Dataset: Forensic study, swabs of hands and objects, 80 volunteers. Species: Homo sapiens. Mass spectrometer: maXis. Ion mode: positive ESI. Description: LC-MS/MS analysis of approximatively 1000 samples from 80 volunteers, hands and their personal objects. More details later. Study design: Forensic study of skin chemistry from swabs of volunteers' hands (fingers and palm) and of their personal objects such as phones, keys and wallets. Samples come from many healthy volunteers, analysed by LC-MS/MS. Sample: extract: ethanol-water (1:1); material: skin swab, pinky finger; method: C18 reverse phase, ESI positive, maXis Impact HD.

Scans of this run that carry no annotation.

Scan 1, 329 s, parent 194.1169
| m/z | rel. int. |
|---|---|
| 89.073 | 56 |
| 97.989 | 39 |
| 116.002 | 46 |
| 120.034 | 45 |
| 123.113 | 11 |
| 133.967 | 37 |
| 134.935 | 33 |
| 135.041 | 27 |
| 136.078 | 38 |
| 151.990 | 50 |
| 167.063 | 17 |
| 168.061 | 43 |
| 169.989 | 49 |
| 176.858 | 20 |
| 176.974 | 38 |
| 188.990 | 33 |
| 194.120 | 100 |

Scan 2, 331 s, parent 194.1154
| m/z | rel. int. |
|---|---|
| 97.993 | 42 |
| 116.002 | 29 |
| 133.969 | 15 |
| 135.047 | 83 |
| 136.041 | 23 |
| 136.075 | 37 |
| 137.126 | 36 |
| 138.024 | 58 |
| 161.063 | 50 |
| 163.005 | 27 |
| 167.063 | 33 |
| 169.992 | 31 |
| 173.804 | 5 |
| 174.046 | 40 |
| 175.096 | 30 |
| 175.960 | 36 |
| 176.087 | 32 |
| 176.995 | 30 |
| 182.999 | 43 |
| 185.059 | 41 |
| 188.908 | 43 |
| 194.113 | 100 |

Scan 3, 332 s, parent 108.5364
| m/z | rel. int. |
|---|---|
| 87.006 | 31 |
| 89.013 | 28 |
| 89.505 | 19 |
| 98.513 | 100 |
| 98.661 | 12 |

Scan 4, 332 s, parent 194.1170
| m/z | rel. int. |
|---|---|
| 97.995 | 25 |
| 98.028 | 9 |
| 105.068 | 28 |
| 130.861 | 27 |
| 133.962 | 25 |
| 135.037 | 23 |
| 136.104 | 20 |
| 138.068 | 23 |
| 143.133 | 15 |
| 143.991 | 29 |
| 151.170 | 20 |
| 167.065 | 29 |
| 167.096 | 12 |
| 170.036 | 35 |
| 176.013 | 33 |
| 176.066 | 17 |
| 176.969 | 20 |
| 183.117 | 14 |
| 184.073 | 34 |
| 187.964 | 19 |
| 194.119 | 100 |

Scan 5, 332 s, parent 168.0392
| m/z | rel. int. |
|---|---|
| 84.960 | 100 |
| 105.963 | 32 |
| 107.044 | 46 |
| 109.100 | 33 |
| 119.158 | 28 |
| 125.986 | 74 |
| 143.826 | 47 |
| 143.998 | 50 |
| 145.011 | 41 |
| 149.962 | 28 |
| 151.009 | 33 |
| 151.097 | 33 |
| 162.010 | 56 |

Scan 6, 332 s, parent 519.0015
| m/z | rel. int. |
|---|---|
| 89.062 | 43 |
| 130.064 | 38 |
| 139.079 | 40 |
| 177.957 | 44 |
| 192.896 | 32 |
| 218.030 | 43 |
| 248.913 | 53 |
| 261.032 | 48 |
| 278.945 | 35 |
| 281.835 | 40 |
| 285.101 | 66 |
| 308.906 | 38 |
| 319.935 | 45 |
| 341.177 | 100 |
| 343.170 | 36 |
| 344.884 | 38 |
| 364.147 | 39 |
| 373.132 | 40 |
| 384.051 | 41 |
| 414.852 | 39 |
| 432.052 | 40 |
| 443.117 | 52 |
| 451.192 | 38 |
| 454.212 | 39 |
| 459.242 | 49 |
| 498.496 | 60 |
| 499.479 | 50 |
| 507.500 | 52 |

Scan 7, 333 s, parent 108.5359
| m/z | rel. int. |
|---|---|
| 87.006 | 53 |
| 97.529 | 71 |
| 98.011 | 57 |
| 98.513 | 100 |
| 102.738 | 64 |
| 108.534 | 42 |

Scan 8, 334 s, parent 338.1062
| m/z | rel. int. |
|---|---|
| 121.081 | 72 |
| 146.098 | 87 |
| 163.142 | 94 |
| 197.085 | 92 |
| 198.962 | 100 |
| 212.982 | 69 |
| 220.932 | 23 |
| 231.237 | 18 |
| 242.068 | 18 |
| 247.085 | 51 |
| 258.933 | 62 |
| 265.130 | 68 |
| 271.951 | 69 |
| 294.864 | 41 |
| 300.013 | 48 |
| 307.145 | 70 |
| 317.243 | 23 |
| 328.908 | 56 |
| 334.233 | 89 |
| 336.184 | 63 |

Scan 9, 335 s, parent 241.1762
| m/z | rel. int. |
|---|---|
| 105.036 | 15 |
| 113.098 | 17 |
| 144.987 | 19 |
| 151.143 | 21 |
| 163.114 | 16 |
| 178.113 | 23 |
| 179.001 | 21 |
| 182.966 | 31 |
| 195.111 | 26 |
| 205.184 | 19 |
| 207.096 | 31 |
| 213.020 | 14 |
| 216.937 | 15 |
| 217.960 | 18 |
| 218.024 | 20 |
| 220.028 | 32 |
| 223.168 | 16 |
| 226.961 | 28 |
| 235.079 | 15 |
| 241.179 | 100 |

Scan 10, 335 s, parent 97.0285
| m/z | rel. int. |
|---|---|
| 97.027 | 49 |
| 97.519 | 100 |

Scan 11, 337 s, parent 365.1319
| m/z | rel. int. |
|---|---|
| 77.009 | 52 |
| 136.001 | 53 |
| 140.034 | 42 |
| 188.913 | 55 |
| 191.138 | 27 |
| 192.173 | 5 |
| 204.023 | 41 |
| 215.049 | 33 |
| 225.095 | 19 |
| 229.068 | 39 |
| 232.065 | 28 |
| 263.087 | 22 |
| 283.157 | 8 |
| 296.117 | 39 |
| 303.153 | 32 |
| 307.115 | 27 |
| 317.192 | 26 |
| 319.138 | 30 |
| 319.888 | 54 |
| 321.162 | 34 |
| 329.210 | 36 |
| 329.949 | 20 |
| 342.127 | 56 |
| 348.195 | 32 |
| 359.246 | 41 |
| 363.179 | 29 |
| 365.129 | 100 |

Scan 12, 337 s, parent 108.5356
| m/z | rel. int. |
|---|---|
| 88.020 | 85 |
| 97.027 | 100 |
| 98.001 | 91 |
| 98.016 | 84 |
| 99.023 | 17 |
| 100.905 | 19 |

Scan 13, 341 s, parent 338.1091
| m/z | rel. int. |
|---|---|
| 116.002 | 61 |
| 157.033 | 61 |
| 194.049 | 72 |
| 212.947 | 61 |
| 243.160 | 92 |
| 254.927 | 68 |
| 278.135 | 59 |
| 288.954 | 100 |
| 293.036 | 63 |
| 295.998 | 70 |
| 299.183 | 76 |
| 310.105 | 68 |
| 318.035 | 31 |
| 318.209 | 20 |
| 318.337 | 21 |
| 319.324 | 14 |
| 321.259 | 39 |
| 322.272 | 75 |
| 331.204 | 61 |
| 334.047 | 62 |
| 335.152 | 18 |
| 336.171 | 82 |

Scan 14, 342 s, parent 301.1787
| m/z | rel. int. |
|---|---|
| 204.999 | 22 |
| 223.135 | 25 |
| 267.157 | 18 |
| 269.100 | 18 |
| 272.089 | 20 |
| 276.934 | 26 |
| 282.917 | 26 |
| 291.104 | 21 |
| 297.104 | 23 |
| 301.177 | 100 |

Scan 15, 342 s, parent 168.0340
| m/z | rel. int. |
|---|---|
| 84.959 | 60 |
| 97.967 | 31 |
| 107.046 | 100 |
| 108.054 | 45 |
| 121.022 | 57 |
| 125.984 | 54 |
| 151.006 | 69 |

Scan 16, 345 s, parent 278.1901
| m/z | rel. int. |
|---|---|
| 131.968 | 53 |
| 133.096 | 27 |
| 139.107 | 47 |
| 159.082 | 22 |
| 175.044 | 55 |
| 177.010 | 44 |
| 177.030 | 19 |
| 181.038 | 48 |
| 201.033 | 10 |
| 214.976 | 54 |
| 236.043 | 32 |
| 236.902 | 47 |
| 238.014 | 39 |
| 238.094 | 8 |
| 278.192 | 100 |

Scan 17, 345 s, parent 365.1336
| m/z | rel. int. |
|---|---|
| 143.095 | 38 |
| 163.147 | 33 |
| 181.951 | 25 |
| 216.981 | 27 |
| 223.268 | 26 |
| 225.980 | 30 |
| 229.140 | 32 |
| 236.905 | 22 |
| 247.016 | 18 |
| 250.874 | 22 |
| 281.047 | 25 |
| 293.247 | 20 |
| 297.007 | 16 |
| 300.078 | 30 |
| 305.151 | 8 |
| 319.970 | 22 |
| 329.899 | 32 |
| 340.222 | 18 |
| 343.074 | 24 |
| 352.811 | 25 |
| 361.992 | 16 |
| 362.866 | 26 |
| 363.188 | 22 |
| 363.248 | 20 |
| 365.131 | 100 |

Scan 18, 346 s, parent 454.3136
| m/z | rel. int. |
|---|---|
| 142.116 | 80 |
| 156.137 | 55 |
| 195.130 | 100 |
| 195.177 | 48 |
| 223.046 | 51 |
| 233.078 | 34 |
| 241.146 | 44 |
| 254.184 | 39 |
| 281.157 | 44 |
| 317.975 | 38 |
| 318.990 | 61 |
| 325.165 | 39 |
| 337.098 | 34 |
| 354.211 | 50 |
| 355.230 | 33 |
| 367.264 | 54 |
| 369.825 | 41 |
| 383.003 | 39 |
| 394.186 | 54 |
| 404.027 | 50 |
| 412.922 | 53 |
| 413.258 | 41 |
| 413.298 | 43 |
| 415.179 | 35 |
| 430.210 | 39 |
| 436.148 | 38 |
| 436.322 | 41 |
| 454.309 | 99 |

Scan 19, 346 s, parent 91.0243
| m/z | rel. int. |
|---|---|
| 79.028 | 35 |
| 80.513 | 49 |
| 88.021 | 100 |
| 88.528 | 42 |
| 89.028 | 32 |

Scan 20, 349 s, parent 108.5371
| m/z | rel. int. |
|---|---|
| 87.001 | 38 |
| 89.507 | 46 |
| 98.018 | 44 |
| 98.511 | 100 |
| 99.536 | 43 |
| 106.534 | 51 |

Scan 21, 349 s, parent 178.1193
| m/z | rel. int. |
|---|---|
| 97.989 | 25 |
| 139.013 | 28 |
| 144.038 | 24 |
| 153.976 | 35 |
| 159.968 | 35 |
| 163.922 | 9 |
| 164.807 | 7 |
| 178.122 | 100 |

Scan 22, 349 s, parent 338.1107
| m/z | rel. int. |
|---|---|
| 89.066 | 55 |
| 95.052 | 52 |
| 117.096 | 45 |
| 140.145 | 40 |
| 203.014 | 39 |
| 206.933 | 22 |
| 213.153 | 58 |
| 214.010 | 35 |
| 224.041 | 23 |
| 235.891 | 26 |
| 239.043 | 50 |
| 239.233 | 35 |
| 276.953 | 36 |
| 279.091 | 33 |
| 284.148 | 26 |
| 290.090 | 36 |
| 291.127 | 63 |
| 292.860 | 36 |
| 293.084 | 57 |
| 295.195 | 36 |
| 296.932 | 37 |
| 297.107 | 35 |
| 301.009 | 44 |
| 314.916 | 39 |
| 316.138 | 28 |
| 319.199 | 29 |
| 319.288 | 26 |
| 338.108 | 100 |

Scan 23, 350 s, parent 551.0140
| m/z | rel. int. |
|---|---|
| 113.966 | 45 |
| 118.004 | 60 |
| 141.001 | 59 |
| 161.003 | 43 |
| 211.066 | 44 |
| 215.064 | 54 |
| 229.923 | 44 |
| 250.902 | 49 |
| 285.114 | 41 |
| 295.885 | 43 |
| 341.129 | 55 |
| 342.930 | 56 |
| 368.962 | 41 |
| 377.893 | 45 |
| 383.895 | 48 |
| 389.049 | 53 |
| 409.082 | 48 |
| 444.872 | 45 |
| 452.121 | 40 |
| 471.101 | 45 |
| 519.014 | 100 |
| 526.985 | 55 |
| 527.098 | 57 |
| 527.559 | 39 |
| 531.511 | 42 |
| 539.008 | 40 |
| 540.504 | 45 |
| 541.003 | 49 |

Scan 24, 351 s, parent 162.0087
| m/z | rel. int. |
|---|---|
| 84.959 | 99 |
| 97.993 | 44 |
| 126.102 | 82 |
| 143.998 | 100 |
| 145.061 | 75 |
| 151.055 | 53 |
| 162.011 | 74 |

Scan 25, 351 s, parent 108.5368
| m/z | rel. int. |
|---|---|
| 87.021 | 100 |
| 88.022 | 78 |
| 96.009 | 88 |
| 97.027 | 70 |
| 97.989 | 78 |
| 98.853 | 31 |
| 106.038 | 86 |
| 107.036 | 26 |

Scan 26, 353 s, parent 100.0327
| m/z | rel. int. |
|---|---|
| 88.025 | 100 |
| 97.029 | 58 |

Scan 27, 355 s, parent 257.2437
| m/z | rel. int. |
|---|---|
| 140.991 | 67 |
| 150.062 | 71 |
| 154.129 | 67 |
| 159.004 | 64 |
| 167.111 | 76 |
| 189.893 | 63 |
| 193.006 | 100 |
| 207.070 | 51 |
| 216.012 | 75 |
| 223.209 | 81 |
| 233.224 | 64 |
| 240.067 | 59 |
| 241.116 | 57 |

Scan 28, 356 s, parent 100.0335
| m/z | rel. int. |
|---|---|
| 79.020 | 37 |
| 87.003 | 44 |
| 88.022 | 93 |
| 91.022 | 37 |
| 97.030 | 100 |
| 98.019 | 46 |

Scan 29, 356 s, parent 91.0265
| m/z | rel. int. |
|---|---|
| 79.018 | 48 |
| 88.024 | 100 |
| 88.203 | 29 |
| 88.220 | 11 |
| 88.530 | 63 |

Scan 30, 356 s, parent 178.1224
| m/z | rel. int. |
|---|---|
| 119.049 | 100 |
| 131.009 | 48 |
| 133.988 | 12 |
| 162.009 | 25 |

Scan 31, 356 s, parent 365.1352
| m/z | rel. int. |
|---|---|
| 80.949 | 15 |
| 84.972 | 8 |
| 121.059 | 28 |
| 125.017 | 38 |
| 151.099 | 29 |
| 154.026 | 22 |
| 168.033 | 29 |
| 188.924 | 29 |
| 189.045 | 39 |
| 198.054 | 10 |
| 223.970 | 28 |
| 226.946 | 25 |
| 229.107 | 33 |
| 231.025 | 30 |
| 242.956 | 22 |
| 268.953 | 16 |
| 297.042 | 43 |
| 301.951 | 19 |
| 317.076 | 21 |
| 327.208 | 24 |
| 330.890 | 26 |
| 338.184 | 16 |
| 341.243 | 23 |
| 342.026 | 14 |
| 343.203 | 26 |
| 344.408 | 36 |
| 363.245 | 12 |
| 365.134 | 100 |

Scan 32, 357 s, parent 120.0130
| m/z | rel. int. |
|---|---|
| 97.027 | 40 |
| 106.037 | 43 |
| 120.013 | 100 |

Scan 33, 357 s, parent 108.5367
| m/z | rel. int. |
|---|---|
| 96.012 | 100 |
| 97.030 | 58 |
| 97.992 | 81 |
| 98.015 | 95 |
| 100.078 | 43 |

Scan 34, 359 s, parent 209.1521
| m/z | rel. int. |
|---|---|
| 136.023 | 3 |
| 144.000 | 21 |
| 149.056 | 33 |
| 149.940 | 19 |
| 150.101 | 26 |
| 167.006 | 30 |
| 168.084 | 31 |
| 193.164 | 30 |
| 198.942 | 22 |
| 209.155 | 100 |

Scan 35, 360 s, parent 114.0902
| m/z | rel. int. |
|---|---|
| 113.024 | 25 |
| 113.113 | 23 |
| 113.962 | 21 |
| 114.090 | 100 |

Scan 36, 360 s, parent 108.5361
| m/z | rel. int. |
|---|---|
| 87.005 | 47 |
| 96.012 | 48 |
| 98.018 | 35 |
| 98.514 | 100 |
| 98.760 | 11 |
| 100.193 | 13 |
| 100.416 | 25 |

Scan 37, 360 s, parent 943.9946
| m/z | rel. int. |
|---|---|
| 207.113 | 47 |
| 240.237 | 30 |
| 265.165 | 34 |
| 277.092 | 31 |
| 337.153 | 54 |
| 371.160 | 27 |
| 375.012 | 32 |
| 400.793 | 22 |
| 419.317 | 28 |
| 435.094 | 24 |
| 470.738 | 24 |
| 487.126 | 24 |
| 501.819 | 27 |
| 539.243 | 29 |
| 556.097 | 29 |
| 636.652 | 30 |
| 651.824 | 24 |
| 691.138 | 35 |
| 735.680 | 29 |
| 776.121 | 25 |
| 807.986 | 28 |
| 810.038 | 33 |
| 860.498 | 26 |
| 861.291 | 32 |
| 908.020 | 24 |
| 927.695 | 26 |
| 938.760 | 30 |
| 943.982 | 100 |

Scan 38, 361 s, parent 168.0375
| m/z | rel. int. |
|---|---|
| 84.959 | 92 |
| 85.969 | 30 |
| 109.003 | 42 |
| 125.861 | 50 |
| 125.989 | 100 |
| 141.117 | 37 |
| 143.998 | 37 |
| 144.017 | 35 |
| 150.099 | 54 |
| 157.013 | 40 |
| 162.008 | 38 |
| 162.987 | 30 |
| 168.035 | 48 |

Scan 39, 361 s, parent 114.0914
| m/z | rel. int. |
|---|---|
| 85.076 | 13 |
| 107.988 | 12 |
| 109.036 | 12 |
| 114.093 | 100 |

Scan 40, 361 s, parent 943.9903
| m/z | rel. int. |
|---|---|
| 188.853 | 19 |
| 246.822 | 20 |
| 315.124 | 17 |
| 325.219 | 18 |
| 394.980 | 19 |
| 409.423 | 17 |
| 410.284 | 14 |
| 413.815 | 18 |
| 452.168 | 18 |
| 501.885 | 17 |
| 601.805 | 14 |
| 604.080 | 14 |
| 629.978 | 17 |
| 648.812 | 14 |
| 649.045 | 20 |
| 649.111 | 15 |
| 649.202 | 14 |
| 666.070 | 14 |
| 693.978 | 16 |
| 697.182 | 14 |
| 710.768 | 14 |
| 715.009 | 13 |
| 731.996 | 29 |
| 798.262 | 15 |
| 810.049 | 16 |
| 852.620 | 18 |
| 894.841 | 16 |
| 944.003 | 100 |

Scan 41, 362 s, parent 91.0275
| m/z | rel. int. |
|---|---|
| 79.016 | 56 |
| 87.996 | 58 |
| 88.022 | 100 |

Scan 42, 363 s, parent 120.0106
| m/z | rel. int. |
|---|---|
| 80.016 | 53 |
| 81.077 | 44 |
| 96.995 | 89 |
| 97.027 | 100 |
| 102.976 | 10 |
| 106.043 | 36 |
| 120.011 | 58 |

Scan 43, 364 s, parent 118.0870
| m/z | rel. int. |
|---|---|
| 93.198 | 27 |
| 107.895 | 14 |
| 118.085 | 100 |

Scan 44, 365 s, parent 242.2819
| m/z | rel. int. |
|---|---|
| 94.029 | 2 |
| 99.132 | 20 |
| 115.998 | 16 |
| 117.915 | 14 |
| 132.982 | 16 |
| 157.085 | 20 |
| 160.991 | 11 |
| 175.041 | 19 |
| 207.105 | 17 |
| 221.074 | 16 |
| 240.255 | 11 |
| 242.280 | 100 |

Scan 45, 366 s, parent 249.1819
| m/z | rel. int. |
|---|---|
| 80.945 | 75 |
| 139.046 | 51 |
| 164.072 | 82 |
| 169.070 | 95 |
| 183.120 | 50 |
| 186.047 | 69 |
| 193.121 | 100 |
| 194.113 | 85 |
| 227.063 | 56 |

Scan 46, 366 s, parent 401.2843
| m/z | rel. int. |
|---|---|
| 160.142 | 10 |
| 176.969 | 19 |
| 211.193 | 15 |
| 212.921 | 18 |
| 220.922 | 19 |
| 255.120 | 22 |
| 259.076 | 14 |
| 261.067 | 14 |
| 266.906 | 25 |
| 273.080 | 13 |
| 279.091 | 12 |
| 280.887 | 21 |
| 296.306 | 5 |
| 297.275 | 8 |
| 301.147 | 19 |
| 319.949 | 15 |
| 357.434 | 7 |
| 358.212 | 11 |
| 360.013 | 3 |
| 364.914 | 6 |
| 372.249 | 13 |
| 372.352 | 23 |
| 387.204 | 19 |
| 399.163 | 10 |
| 399.195 | 24 |
| 399.267 | 10 |
| 401.290 | 100 |

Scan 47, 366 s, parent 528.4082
| m/z | rel. int. |
|---|---|
| 85.100 | 45 |
| 208.845 | 33 |
| 227.066 | 37 |
| 261.057 | 24 |
| 265.165 | 42 |
| 285.067 | 40 |
| 301.136 | 29 |
| 302.148 | 57 |
| 328.208 | 26 |
| 339.211 | 44 |
| 345.191 | 36 |
| 348.189 | 33 |
| 359.244 | 42 |
| 371.015 | 29 |
| 373.058 | 53 |
| 409.078 | 24 |
| 467.354 | 21 |
| 469.114 | 26 |
| 477.026 | 45 |
| 486.135 | 36 |
| 503.976 | 43 |
| 504.208 | 36 |
| 509.651 | 21 |
| 511.389 | 55 |
| 512.410 | 28 |
| 512.928 | 26 |
| 519.513 | 46 |
| 528.410 | 100 |

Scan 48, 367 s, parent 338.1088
| m/z | rel. int. |
|---|---|
| 81.072 | 77 |
| 129.050 | 69 |
| 182.034 | 19 |
| 251.867 | 53 |
| 271.080 | 79 |
| 281.131 | 65 |
| 281.211 | 42 |
| 283.161 | 64 |
| 291.107 | 64 |
| 291.188 | 36 |
| 293.180 | 53 |
| 294.058 | 41 |
| 297.172 | 83 |
| 299.166 | 41 |
| 314.088 | 23 |
| 332.222 | 90 |
| 336.136 | 51 |
| 338.112 | 100 |

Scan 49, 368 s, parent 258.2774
| m/z | rel. int. |
|---|---|
| 85.105 | 41 |
| 139.950 | 44 |
| 147.125 | 37 |
| 159.140 | 55 |
| 167.073 | 61 |
| 173.090 | 35 |
| 185.105 | 13 |
| 193.230 | 5 |
| 198.009 | 27 |
| 199.186 | 48 |
| 201.110 | 64 |
| 203.025 | 50 |
| 218.095 | 63 |
| 231.993 | 41 |
| 236.147 | 41 |
| 237.065 | 61 |
| 240.151 | 59 |
| 258.274 | 100 |

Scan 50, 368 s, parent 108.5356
| m/z | rel. int. |
|---|---|
| 87.006 | 74 |
| 88.018 | 90 |
| 95.011 | 100 |
| 98.020 | 93 |

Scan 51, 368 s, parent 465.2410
| m/z | rel. int. |
|---|---|
| 124.110 | 23 |
| 172.048 | 20 |
| 191.174 | 10 |
| 221.123 | 14 |
| 262.917 | 17 |
| 307.970 | 20 |
| 321.159 | 10 |
| 328.861 | 11 |
| 333.197 | 16 |
| 347.110 | 15 |
| 351.990 | 14 |
| 362.105 | 14 |
| 363.169 | 19 |
| 367.222 | 19 |
| 371.015 | 19 |
| 374.046 | 20 |
| 381.328 | 17 |
| 383.264 | 18 |
| 394.108 | 16 |
| 403.241 | 17 |
| 413.145 | 26 |
| 433.176 | 16 |
| 435.073 | 14 |
| 453.230 | 17 |
| 457.063 | 26 |
| 463.285 | 17 |
| 463.371 | 15 |
| 465.243 | 100 |
